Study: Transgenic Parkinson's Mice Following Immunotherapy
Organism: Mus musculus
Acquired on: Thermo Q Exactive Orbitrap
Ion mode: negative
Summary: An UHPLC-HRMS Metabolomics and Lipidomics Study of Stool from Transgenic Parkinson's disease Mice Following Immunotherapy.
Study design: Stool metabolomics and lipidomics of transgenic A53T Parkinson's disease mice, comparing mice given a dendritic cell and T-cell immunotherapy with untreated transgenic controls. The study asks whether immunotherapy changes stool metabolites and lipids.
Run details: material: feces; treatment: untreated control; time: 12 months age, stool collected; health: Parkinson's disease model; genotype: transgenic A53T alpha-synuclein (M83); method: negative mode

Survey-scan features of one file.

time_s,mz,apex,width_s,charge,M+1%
28,646.498,3.2e4,8,-,-
28,324.907,3.0e4,8,-,-
28,459.273,2.4e4,5,-,-
28,565.274,7.0e4,6,-,-
28,235.170,5.2e4,6,-,-
28,233.890,4.6e4,10,-,-
28,319.191,4.1e4,8,-,-
28,347.199,3.5e4,5,-,-
28,242.852,2.6e4,9,-,-
28,344.895,2.5e4,6,-,-
28,751.817,2.3e4,5,-,-
28,1081.111,2.0e4,4,-,-
29,384.862,6.6e4,9,-,-
29,530.898,6.4e4,8,-,-
29,236.105,5.2e4,5,-,-
29,301.814,4.9e4,9,-,-
29,546.838,4.2e4,9,-,-
29,221.154,3.5e4,5,-,-
29,867.093,3.2e4,4,-,-
29,645.494,6.3e4,10,-,-
29,1079.098,5.4e4,7,-,-
29,615.842,4.6e4,7,-,-
29,597.857,4.4e4,10,-,-
29,206.916,4.4e4,9,-,-
29,239.129,4.3e4,6,-,-
29,521.035,4.1e4,5,-,-
29,763.054,2.8e4,4,-,-
29,741.863,2.5e4,4,-,-
29,434.291,2.4e4,5,-,-
29,462.322,2.3e4,5,-,-
29,731.117,2.3e4,3,-,-
29,560.850,2.2e4,3,-,-
29,622.860,2.0e4,3,-,-
29,211.887,1.8e4,7,-,-
29,943.124,6.0e4,5,1,43
29,818.789,5.4e4,8,-,-
29,337.238,4.4e4,12,-,-
29,248.887,4.3e4,8,-,-
29,510.807,4.2e4,8,-,-
29,282.913,3.7e4,9,-,-
